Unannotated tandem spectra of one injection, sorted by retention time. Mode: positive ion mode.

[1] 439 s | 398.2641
(172.0281 60)
(224.1067 66)
(280.1593 71)
(289.1680 71)
(300.8926 100)
(300.9271 63)
(320.8882 75)
(329.8809 64)
(337.9798 60)
(379.2926 60)

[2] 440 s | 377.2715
(105.0693 52)
(114.1001 50)
(189.1631 56)
(217.9231 57)
(246.8897 59)
(258.8873 100)
(276.8930 79)
(285.8946 51)
(294.9056 92)
(312.9137 87)

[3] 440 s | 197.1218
(112.9918 34)
(116.9837 27)
(131.0018 30)
(138.9554 39)
(149.0152 30)
(156.9630 55)
(157.9585 40)
(158.9738 44)
(174.9753 100)
(176.9772 51)

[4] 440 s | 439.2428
(125.0214 17)
(254.1566 15)
(314.1222 16)
(319.1983 45)
(320.1985 25)
(322.1908 16)
(337.2090 100)
(338.9208 15)
(351.2424 15)
(355.2234 20)

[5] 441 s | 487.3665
(184.0803 12)
(262.1215 12)
(321.0594 11)
(328.9489 15)
(337.2046 12)
(339.2231 12)
(396.3680 12)
(419.0055 12)
(445.3069 11)
(487.3684 100)

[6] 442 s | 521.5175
(404.7884 51)
(406.0066 51)
(413.2649 50)
(424.4888 50)
(442.4850 51)
(451.4892 100)
(451.5273 53)
(452.5385 55)
(453.1103 57)
(519.3503 62)

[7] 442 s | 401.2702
(163.0150 38)
(175.0246 32)
(188.9180 60)
(283.2692 48)
(299.1931 33)
(313.2068 41)
(328.8912 36)
(331.2151 36)
(333.2329 35)
(399.3091 100)

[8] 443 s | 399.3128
(129.9922 16)
(157.0194 18)
(162.0441 17)
(173.0686 18)
(258.7652 20)
(279.9095 19)
(295.8735 17)
(318.8665 17)
(331.2230 24)
(399.3129 100)

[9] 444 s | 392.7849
(100.9701 53)
(149.0315 52)
(261.1590 48)
(294.9026 59)
(319.1934 50)
(321.2051 53)
(331.2210 100)
(371.2581 51)
(379.3081 48)
(382.2751 54)

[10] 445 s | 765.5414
(184.0738 43)
(185.0807 18)
(220.1321 18)
(582.2969 17)
(603.1940 21)
(624.7828 20)
(707.5011 41)
(709.5214 38)
(710.5145 27)
(765.5397 100)

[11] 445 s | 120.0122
(100.9561 42)
(107.0743 100)

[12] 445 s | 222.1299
(113.9959 41)
(117.0763 42)
(134.9443 70)
(140.9599 100)
(155.9215 49)
(157.9610 42)
(158.9739 77)
(163.9268 41)
(190.8432 49)
(200.9537 51)

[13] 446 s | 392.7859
(170.9674 54)
(197.0737 67)
(279.8896 51)
(295.1897 91)
(309.9037 51)
(313.2071 100)
(331.2150 53)
(350.2376 64)
(371.9026 83)
(380.2971 55)

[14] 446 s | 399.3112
(113.9662 41)
(181.0256 48)
(281.0695 42)
(283.2524 42)
(330.9010 41)
(331.2223 63)
(337.2192 65)
(339.2215 40)
(369.2706 53)
(399.3143 100)

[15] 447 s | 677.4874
(371.8950 12)
(373.0972 12)
(392.8613 12)
(468.2913 15)
(472.8286 14)
(491.4480 13)
(555.1229 14)
(560.7781 12)
(631.3964 13)
(677.4863 100)

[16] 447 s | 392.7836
(149.0233 100)
(233.1429 43)
(270.0391 43)
(276.9274 41)
(295.2023 51)
(303.1858 57)
(312.9099 44)
(313.2093 44)
(320.2006 68)
(331.2202 53)

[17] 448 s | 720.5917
(124.9992 8)
(184.0750 100)
(185.0787 14)
(299.1862 9)
(338.9098 6)
(369.2094 7)
(402.8807 6)
(583.7674 8)
(591.7574 9)
(606.2184 7)

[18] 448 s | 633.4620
(183.0637 7)
(249.1841 8)
(282.9042 8)
(305.2615 8)
(346.8661 8)
(430.8036 9)
(479.0851 9)
(523.6498 8)
(526.0389 7)
(633.4619 100)

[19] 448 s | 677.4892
(158.9681 18)
(447.0726 23)
(481.7892 22)
(487.8149 18)
(524.7844 19)
(542.8453 21)
(555.8781 20)
(568.4294 22)
(596.7787 21)
(677.4901 100)

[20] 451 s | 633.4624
(183.1795 23)
(184.0722 20)
(226.9548 24)
(321.2199 19)
(327.0638 26)
(349.1680 25)
(390.8718 17)
(486.7693 23)
(570.7711 17)
(633.4612 100)

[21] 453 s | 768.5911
(184.0754 100)
(415.3876 9)
(563.5426 9)
(603.0865 9)
(628.5891 9)
(657.8112 9)
(709.5242 18)
(710.5208 13)
(766.5640 15)
(768.5948 17)

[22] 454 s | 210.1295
(95.0850 87)
(111.0845 54)
(119.0897 44)
(131.0033 100)
(149.0092 49)
(171.9263 46)
(183.0933 54)
(189.0548 45)
(194.9099 91)
(195.0923 50)

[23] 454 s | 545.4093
(312.8994 8)
(317.0743 8)
(353.2695 8)
(388.1930 9)
(406.8411 9)
(407.0017 7)
(414.7940 7)
(414.9091 7)
(464.6635 7)
(545.4081 100)

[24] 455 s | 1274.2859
(353.2706 100)
(354.2826 26)
(420.2897 25)
(944.0034 98)
(944.9744 29)
(945.0106 22)
(1036.2338 24)
(1129.7771 27)
(1180.1624 30)
(1185.8232 25)

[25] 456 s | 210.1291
(115.9635 38)
(131.0016 100)
(138.0343 39)
(149.0117 37)
(167.0246 50)
(167.0477 43)
(169.0704 53)
(170.9778 51)
(177.9753 47)
(186.9645 42)

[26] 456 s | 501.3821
(207.2170 8)
(245.1230 7)
(245.1946 8)
(303.9208 8)
(324.9976 8)
(331.9553 8)
(360.3758 7)
(380.8834 7)
(400.8460 8)
(501.3825 100)

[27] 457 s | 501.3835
(122.9451 21)
(226.9489 17)
(284.8860 20)
(300.6958 22)
(346.0215 20)
(354.8472 18)
(392.8140 17)
(395.8175 27)
(441.3345 18)
(501.3790 100)

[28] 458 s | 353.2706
(131.0029 58)
(194.9103 65)
(222.9017 79)
(285.1850 60)
(295.2020 74)
(299.1914 80)
(299.9130 60)
(301.1412 66)
(311.1967 90)
(313.2047 100)

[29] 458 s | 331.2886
(93.0717 46)
(95.0851 82)
(99.0852 41)
(109.1010 100)
(117.0957 42)
(157.0194 50)
(204.8887 41)
(221.1580 54)
(227.9004 43)
(287.1684 41)

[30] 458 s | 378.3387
(112.0283 21)
(131.0027 41)
(178.8872 21)
(182.0822 20)
(293.1826 23)
(311.1952 100)
(312.9107 42)
(313.2092 27)
(329.2058 31)
(331.2136 31)

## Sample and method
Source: Homo sapiens
Instrument: maXis
Extract: ethyl acetate then methanol
Material: sputum
Clinical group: cystic fibrosis
Method: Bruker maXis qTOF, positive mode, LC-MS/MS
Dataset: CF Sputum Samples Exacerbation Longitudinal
